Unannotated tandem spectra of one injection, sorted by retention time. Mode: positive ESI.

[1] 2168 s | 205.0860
107.121 100
135.115 133
147.082 131
149.037 999
159.159 397
163.117 404
164.213 303
177.163 189
187.118 370
188.236 188

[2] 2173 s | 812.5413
184.025 89
207.987 656
605.661 726
627.649 406
645.684 70
714.695 424
725.615 999
727.568 61
753.761 70
795.735 50

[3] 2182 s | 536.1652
117.070 87
149.045 457
167.055 171
221.084 96
223.064 98
281.051 489
299.062 999
344.976 193
359.029 163
415.037 439

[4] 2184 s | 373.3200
101.060 583
102.063 171
105.033 244
111.044 999
112.048 452
129.055 980
130.058 641
147.065 195
187.109 233
287.011 150

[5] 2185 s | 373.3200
128.973 184
130.004 164
147.002 127
147.998 139
149.036 131
242.191 175
243.173 237
259.226 185
260.204 739
261.147 999

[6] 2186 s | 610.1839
149.045 147
221.084 221
239.095 178
281.051 112
285.010 285
299.062 238
355.070 999
400.985 109
415.037 94
418.996 82

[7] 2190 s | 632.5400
364.354 31
476.481 57
477.512 124
478.434 93
503.484 31
518.475 56
519.471 475
520.467 999
614.480 37
617.542 50

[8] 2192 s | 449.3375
335.374 78
349.398 73
371.352 117
389.243 268
391.263 118
403.227 90
405.101 105
431.453 999
432.424 155
433.284 198

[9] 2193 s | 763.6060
184.073 999
185.077 309
186.078 171
479.186 36

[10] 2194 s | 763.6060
184.148 92
185.058 49
393.300 999
455.345 77
577.606 102
578.671 586
665.651 112
703.675 74
745.568 164
746.658 58

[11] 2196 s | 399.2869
143.079 36
199.085 143
255.208 150
273.256 38
279.269 279
299.195 999
300.008 47
353.359 43
381.362 133

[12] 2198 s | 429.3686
311.264 68
318.905 790
341.113 999
341.986 161
347.287 50
358.415 82
373.266 54
377.312 47
411.352 279
412.294 95

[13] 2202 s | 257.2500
85.115 370
89.093 641
103.048 999
117.087 535
159.122 360
173.164 652
187.213 700
201.233 503
215.190 376
237.289 447

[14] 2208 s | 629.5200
341.360 40
431.449 177
461.444 49
475.433 83
487.436 72
517.429 999
518.470 61
543.473 217
599.598 42
611.540 63

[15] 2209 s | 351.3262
95.086 711
97.101 370
109.101 885
113.060 430
123.117 837
137.132 999
151.148 436
183.138 931
333.315 677
351.324 597

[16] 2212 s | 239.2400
97.099 109
105.079 111
109.117 88
123.127 115
125.162 102
133.084 196
137.181 93
179.136 194
193.123 101
221.144 999

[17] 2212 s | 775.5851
111.097 31
184.073 999
185.077 121
219.241 33
260.751 41
339.925 34
480.973 40

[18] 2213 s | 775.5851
184.098 369
339.354 306
547.354 154
590.685 274
614.492 167
655.473 154
691.124 237
717.435 156
757.571 999
758.669 620

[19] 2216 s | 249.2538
118.081 317
132.088 999
189.183 30
231.238 117

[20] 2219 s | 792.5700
605.661 93
606.619 118
607.637 999
608.323 42
705.618 38
774.558 73

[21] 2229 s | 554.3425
207.072 999
221.072 223
235.108 56
311.239 80
325.253 113
441.351 123
518.385 63
519.354 555
536.600 182
537.431 167

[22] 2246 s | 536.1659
149.045 463
167.056 176
221.084 94
223.064 98
281.051 489
299.062 999
341.018 74
344.977 195
359.029 163
415.037 433

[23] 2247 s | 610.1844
149.045 159
221.084 241
239.095 170
281.051 106
285.010 281
299.062 241
355.070 999
400.985 96
415.037 102
418.996 86

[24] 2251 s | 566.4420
369.441 664
481.322 154
506.523 137
507.567 168
508.441 130
530.476 297
531.473 254
547.386 127
548.472 999
549.514 987

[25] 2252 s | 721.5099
142.949 33
146.983 60
184.073 999
185.077 100
192.832 34
413.018 36
437.200 41
464.234 48
539.169 39
623.496 43

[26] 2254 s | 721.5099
184.051 167
571.504 203
597.656 246
606.705 999
623.674 639
633.198 188
636.453 264
661.370 253
703.574 601
704.550 440

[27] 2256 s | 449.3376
329.294 58
345.199 76
387.088 91
389.303 125
391.223 61
393.017 113
403.339 72
431.347 999
432.221 162
433.174 144

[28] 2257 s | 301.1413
189.196 94
213.095 102
219.274 176
245.127 148
255.231 160
257.142 92
259.119 84
265.227 92
283.243 999
284.075 189

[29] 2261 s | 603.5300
265.312 972
341.363 234
518.442 254
519.286 231
529.465 236
543.390 197
545.289 247
567.509 199
585.540 999
586.541 642

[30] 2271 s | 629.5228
363.274 17
431.337 171
461.335 23
475.399 70
487.400 21
517.398 356
543.461 77
614.499 14
629.522 999

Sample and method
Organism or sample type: Homo sapiens
MS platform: LTQ Orbitrap Velos
Study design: Lipidomics of primary human airway epithelial cells infected with recombinant icMERS-CoV or mock-treated, sampled over a 0 to 48 h time course. The design compares infected with time-matched mock cells to define the host lipid response.
Time: 12 h
Treatment: icMERS-CoV infection
Method: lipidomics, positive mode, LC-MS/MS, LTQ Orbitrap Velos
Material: primary human airway epithelial cells
Extract: MPLEx chloroform/methanol, lipid phase
Dataset: Primary human airway epithelial cells lipidome response to an icMERS coronavirus
Repository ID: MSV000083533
